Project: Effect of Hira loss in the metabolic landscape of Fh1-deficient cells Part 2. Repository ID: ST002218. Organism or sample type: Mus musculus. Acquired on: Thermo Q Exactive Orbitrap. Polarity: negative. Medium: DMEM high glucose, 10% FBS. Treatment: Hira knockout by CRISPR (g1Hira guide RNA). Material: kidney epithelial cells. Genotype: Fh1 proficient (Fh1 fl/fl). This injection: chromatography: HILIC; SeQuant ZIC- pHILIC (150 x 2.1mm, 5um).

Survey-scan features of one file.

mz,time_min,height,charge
788.548,2.54,2.3e5,-
750.546,2.54,2.0e5,-
887.566,2.54,1.8e5,1
726.545,2.54,1.2e5,1
868.574,2.54,1.1e5,-
859.537,2.54,8.4e4,1
832.608,2.54,8.3e4,-
102.020,2.54,7.2e4,-
846.589,2.56,6.6e5,1
844.573,2.56,2.7e5,1
885.552,2.56,2.4e5,1
116.929,2.56,2.3e5,-
778.562,2.56,2.3e5,1
760.515,2.56,2.2e5,-
235.122,2.56,1.9e5,-
804.578,2.56,1.8e5,1
842.557,2.56,1.7e5,1
742.541,2.56,1.6e5,1
761.547,2.56,1.6e5,1
303.145,2.56,1.4e5,-
219.164,2.56,1.4e5,-
767.541,2.56,1.3e5,-
112.986,2.56,1.0e5,-
786.530,2.56,1.0e5,-
277.145,2.56,1.0e5,-
311.169,2.56,8.8e4,-
199.007,2.56,7.9e4,-
181.992,2.56,7.9e4,-
836.543,2.56,7.3e4,-
861.551,2.56,7.0e4,-
311.161,2.56,6.8e4,-
818.557,2.58,9.3e5,1
381.204,2.58,4.3e5,-
135.971,2.58,3.5e5,-
848.603,2.58,3.4e5,-
806.593,2.58,3.4e5,1
307.167,2.58,2.5e5,-
746.514,2.58,2.1e5,1
262.145,2.58,1.8e5,-
137.024,2.58,1.6e5,-
269.103,2.58,1.5e5,-
502.295,2.58,1.5e5,-
714.509,2.58,1.3e5,1
207.012,2.58,1.3e5,-
752.561,2.58,1.2e5,1
725.534,2.58,9.8e4,-
774.543,2.58,8.9e4,1
834.529,2.58,8.6e4,-
772.530,2.58,7.8e4,-
802.563,2.58,7.5e4,-
227.129,2.58,7.3e4,-
732.484,2.58,7.1e4,-
688.494,2.58,6.9e4,-
154.087,2.61,7.9e5,-
763.562,2.61,7.6e5,1
584.358,2.61,4.8e5,-
386.183,2.61,3.8e5,1
464.315,2.61,2.2e5,-
152.072,2.61,2.2e5,-
325.156,2.61,2.0e5,-
105.936,2.61,2.0e5,-
766.528,2.61,2.0e5,-
791.528,2.61,1.7e5,-
524.279,2.61,1.6e5,1
870.588,2.61,1.3e5,-
109.041,2.61,1.3e5,-
789.551,2.61,1.1e5,-
369.313,2.61,1.1e5,-
872.604,2.61,1.1e5,1
107.934,2.61,1.0e5,-
163.040,2.61,9.8e4,-
828.577,2.61,8.6e4,-
874.619,2.61,7.2e4,-
238.109,2.63,8.6e5,-
582.342,2.63,5.8e5,1
114.936,2.63,5.3e5,-
436.284,2.63,5.2e5,1
478.294,2.63,5.1e5,1
480.310,2.63,4.8e5,1
475.256,2.63,4.7e5,-
554.311,2.63,4.4e5,-
452.279,2.63,4.1e5,-
500.279,2.63,3.9e5,1
227.093,2.63,3.4e5,-
116.935,2.63,2.5e5,-
265.148,2.63,2.5e5,-
252.136,2.63,2.5e5,-
328.156,2.63,1.6e5,-
194.119,2.63,1.6e5,-
225.077,2.63,1.5e5,-
448.213,2.63,1.5e5,-
409.237,2.63,1.3e5,-
254.104,2.63,8.6e4,-
341.281,2.65,7.6e5,-
391.286,2.65,6.2e5,-
174.059,2.65,5.7e5,-
110.025,2.65,5.2e5,-
223.109,2.65,5.1e5,-
162.903,2.65,4.8e5,-
397.198,2.65,4.7e5,-
571.290,2.65,4.6e5,-
619.290,2.65,4.5e5,-
260.129,2.65,4.3e5,-
522.284,2.65,3.6e5,-
438.300,2.65,3.1e5,-
131.071,2.65,2.6e5,-
224.093,2.65,2.6e5,-
180.034,2.65,2.0e5,-
125.036,2.65,1.7e5,-
199.061,2.65,1.5e5,-
127.040,2.65,1.4e5,-
98.025,2.67,9.4e5,-
153.072,2.67,7.7e5,-
157.051,2.67,7.4e5,-
226.108,2.67,7.3e5,-
152.986,2.67,7.0e5,-
112.052,2.67,7.0e5,-
138.086,2.67,6.2e5,-
102.064,2.67,5.9e5,-
114.020,2.67,5.1e5,-
142.051,2.67,4.9e5,-
240.104,2.67,4.9e5,-
156.067,2.67,4.6e5,-
99.009,2.67,4.2e5,-
188.092,2.67,3.7e5,-
102.056,2.67,3.7e5,-
283.008,2.67,3.5e5,-
186.113,2.67,3.3e5,-
145.051,2.67,3.1e5,-
184.061,2.67,2.9e5,-
170.082,2.67,2.8e5,-
217.119,2.67,2.6e5,-
159.066,2.67,2.5e5,-
187.109,2.67,2.5e5,-
281.060,2.67,2.4e5,-
78.919,2.67,2.3e5,-
145.087,2.67,1.4e5,-
136.040,2.67,1.1e5,-
185.046,2.67,1.0e5,-
243.088,2.67,1.0e5,-
264.161,2.67,9.6e4,-
201.113,2.67,9.0e4,-
79.956,2.67,9.0e4,-
378.242,2.69,5.7e5,-
454.318,2.69,2.6e5,1
143.035,2.69,1.9e5,-
106.041,2.69,1.8e5,-
123.902,2.69,1.7e5,-
173.046,2.69,1.3e5,-
199.098,2.69,1.1e5,-
105.019,2.69,1.1e5,-
124.040,2.69,9.0e4,-
137.036,2.71,2.1e5,-
76.012,2.71,1.9e5,-
82.030,2.71,9.2e4,-
503.208,2.71,8.5e4,-
200.057,2.71,7.2e4,-
150.056,2.73,5.5e5,-
103.040,2.73,3.0e5,-
406.199,2.73,2.1e5,-
379.155,2.73,1.6e5,-
138.056,2.73,1.1e5,-
372.126,2.73,1.0e5,-
114.056,2.73,8.2e4,-
426.287,2.75,4.7e5,1
201.088,2.75,2.9e5,-
162.023,2.75,1.0e5,-
221.093,2.75,8.3e4,-
241.218,2.79,1.2e5,-
136.991,2.79,8.4e4,-
94.993,2.79,7.1e4,-
106.041,2.82,2.8e5,-
204.067,2.82,2.3e5,-
411.157,2.82,1.2e5,-
139.051,2.84,9.5e4,-
159.030,2.84,8.2e4,-
112.052,2.86,5.0e5,-
112.041,2.86,2.0e5,-
255.089,2.86,1.6e5,-
187.061,2.86,1.0e5,-
160.062,2.90,4.5e5,-
244.171,2.90,1.0e5,-
215.047,2.90,9.8e4,-
186.041,2.90,7.8e4,-
252.088,2.92,1.4e5,-
219.186,2.92,1.2e5,-
98.025,2.94,6.6e5,-
213.012,2.94,1.5e5,-
73.030,2.96,9.0e5,-
223.119,2.96,1.5e5,-
133.051,2.96,8.6e4,-
85.030,2.98,5.6e5,-
111.020,2.98,5.5e5,-
402.193,2.98,4.8e5,1
146.082,2.98,1.8e5,-
316.081,2.98,8.4e4,-
442.230,2.98,7.2e4,-
281.099,3.00,8.7e5,1
179.035,3.00,7.2e5,1
117.019,3.00,4.8e5,-
429.192,3.00,3.7e5,1
240.085,3.00,3.6e5,-
132.013,3.00,2.8e5,-
300.028,3.00,2.6e5,-
107.050,3.00,2.5e5,-
298.030,3.00,2.2e5,-
459.197,3.00,1.9e5,1
93.019,3.00,1.5e5,-
262.067,3.00,1.2e5,-
451.174,3.00,1.1e5,-
254.080,3.00,9.0e4,-
640.280,3.00,8.7e4,-
407.147,3.00,7.2e4,-
456.236,3.03,4.2e5,1
347.146,3.03,1.5e5,-
392.069,3.03,9.4e4,-
277.018,3.05,2.4e5,-
318.029,3.05,7.8e4,-
88.040,3.07,2.7e5,-
219.184,3.07,9.8e4,-
175.061,3.07,9.2e4,-
73.030,3.09,9.7e5,-
185.013,3.09,1.1e5,-
85.030,3.13,5.9e5,-
249.063,3.13,9.3e4,-
421.169,3.13,7.4e4,-
144.030,3.15,2.0e5,-
110.976,3.15,2.0e5,-
250.037,3.15,1.7e5,-
180.034,3.15,1.2e5,-
180.042,3.15,1.1e5,-
272.019,3.15,8.1e4,-
206.047,3.17,3.0e5,-
355.098,3.17,1.5e5,-
100.004,3.17,8.1e4,-
312.011,3.17,7.7e4,-
174.077,3.20,7.9e4,-
196.073,3.22,2.0e5,-
144.067,3.24,2.1e5,-
203.104,3.24,1.2e5,-
96.009,3.26,3.2e5,-
169.062,3.26,7.8e4,-
101.064,3.28,7.2e4,-
216.088,3.30,1.7e5,-
271.115,3.30,7.3e4,-
190.109,3.30,7.1e4,-
142.087,3.30,6.9e4,-
85.030,3.32,5.6e5,-
117.019,3.32,4.4e5,-
337.162,3.32,4.0e5,1
378.225,3.32,2.4e5,1
230.101,3.32,1.9e5,-
446.251,3.32,1.3e5,-
419.208,3.32,1.1e5,-
290.043,3.32,9.6e4,-
288.046,3.32,9.5e4,-
98.025,3.37,7.0e5,-
178.072,3.37,1.6e5,-
307.115,3.37,7.0e4,-
82.954,3.39,3.6e5,-
199.072,3.39,1.0e5,-
194.046,3.39,7.7e4,-
202.072,3.39,7.2e4,-
369.188,3.39,7.0e4,-
89.021,3.41,1.3e5,-
377.143,3.43,2.4e5,-
84.951,3.43,1.2e5,-
98.025,3.45,7.2e5,-
116.035,3.45,3.3e5,-
80.965,3.45,2.9e5,-
196.029,3.45,1.1e5,-
190.010,3.47,7.0e4,-
74.025,3.49,1.3e5,-
180.067,3.49,9.7e4,-
89.033,3.51,2.0e5,-
219.164,3.51,1.1e5,-
163.040,3.51,7.3e4,-
89.015,3.53,2.6e5,-
89.034,3.53,1.0e5,-
142.917,3.53,7.4e4,-
73.030,3.55,9.3e5,1
89.032,3.55,1.8e5,-
89.018,3.55,1.2e5,-
76.970,3.55,9.0e4,-
186.046,3.57,4.9e5,-
221.012,3.57,2.2e5,-
117.019,3.60,4.9e5,-
235.073,3.60,3.6e5,-
292.141,3.60,1.0e5,-
310.130,3.62,1.5e5,-
366.167,3.62,1.2e5,-
303.145,3.62,1.0e5,-
181.062,3.62,8.4e4,-
259.130,3.62,8.1e4,-
174.056,3.62,7.4e4,-
351.133,3.64,8.9e5,1
89.022,3.64,5.1e5,-
129.056,3.64,4.7e5,-
315.097,3.64,3.4e5,-
116.929,3.64,2.9e5,-
173.093,3.64,2.1e5,-
249.049,3.64,1.6e5,-
356.160,3.64,1.2e5,-
189.077,3.64,1.1e5,-
286.138,3.64,1.1e5,-
260.129,3.64,1.0e5,-
172.958,3.64,9.1e4,-
200.174,3.64,8.9e4,-
288.986,3.64,8.7e4,-
243.087,3.64,8.6e4,-
380.187,3.64,8.6e4,-
119.050,3.64,8.5e4,-
328.156,3.64,8.3e4,-
194.906,3.64,8.1e4,-
316.140,3.64,7.6e4,-
330.172,3.64,7.2e4,-
207.078,3.64,6.9e4,-
375.160,3.66,5.8e5,1
222.044,3.66,5.5e5,-
140.072,3.66,3.8e5,-
187.072,3.66,3.8e5,-
135.066,3.66,3.7e5,-
148.062,3.66,2.4e5,-
115.921,3.66,2.1e5,-
188.093,3.66,2.0e5,-
329.151,3.66,1.9e5,-
533.231,3.66,1.8e5,1
313.141,3.66,1.7e5,-
386.183,3.66,1.6e5,-
89.016,3.66,1.5e5,-
562.221,3.66,1.5e5,-
128.030,3.66,1.4e5,-
307.167,3.66,1.3e5,-
265.148,3.66,1.3e5,-
89.047,3.66,1.2e5,-
260.060,3.66,1.1e5,-
240.144,3.66,1.1e5,-
89.001,3.66,1.1e5,-
223.109,3.66,1.0e5,-
391.126,3.66,8.9e4,-
227.129,3.66,8.5e4,-
346.151,3.66,8.4e4,-
586.248,3.66,8.3e4,-
263.997,3.66,7.7e4,-
117.046,3.66,7.3e4,-
99.926,3.66,6.9e4,-
576.142,3.66,6.8e4,-
217.083,3.68,9.2e5,1
201.088,3.68,5.3e5,-
204.064,3.68,2.6e5,-
373.198,3.68,1.7e5,-
248.054,3.68,1.3e5,-
192.067,3.68,1.3e5,-
330.131,3.68,1.3e5,-
538.194,3.68,1.1e5,-
244.119,3.68,1.1e5,-
342.135,3.68,1.1e5,-
284.031,3.68,9.3e4,-
171.033,3.70,6.6e5,2
85.030,3.70,5.6e5,-
338.038,3.70,4.4e5,1
165.069,3.70,2.6e5,-
80.917,3.70,1.5e5,-
210.044,3.70,1.2e5,-
164.084,3.70,9.0e4,-
322.989,3.70,8.9e4,-
215.093,3.70,8.3e4,-
233.084,3.70,7.6e4,-
408.142,3.72,4.9e5,1
353.116,3.72,2.6e5,1
330.065,3.72,2.2e5,1
243.062,3.72,2.1e5,-
204.088,3.72,1.9e5,-
229.083,3.72,1.8e5,-
299.083,3.72,1.4e5,-
139.007,3.72,1.4e5,-
223.039,3.72,1.1e5,-
239.040,3.72,8.9e4,-
230.115,3.72,8.6e4,-
554.161,3.72,7.5e4,-
211.061,3.72,7.4e4,-
413.168,3.72,7.3e4,-
136.991,3.72,6.8e4,-
372.105,3.74,4.6e5,1
306.058,3.74,3.0e5,-
141.056,3.74,9.0e4,-
302.001,3.76,1.7e5,-
410.157,3.76,1.3e5,-
324.987,3.76,8.9e4,-
279.039,3.76,8.5e4,-
239.112,3.76,7.1e4,-
140.969,3.76,7.0e4,-
130.087,3.79,8.0e5,-
374.121,3.79,1.9e5,-
245.078,3.79,1.8e5,-
128.030,3.79,1.3e5,-
342.087,3.79,7.1e4,-
156.963,3.81,7.2e5,-
146.046,3.81,6.9e5,1
115.040,3.81,5.2e5,-
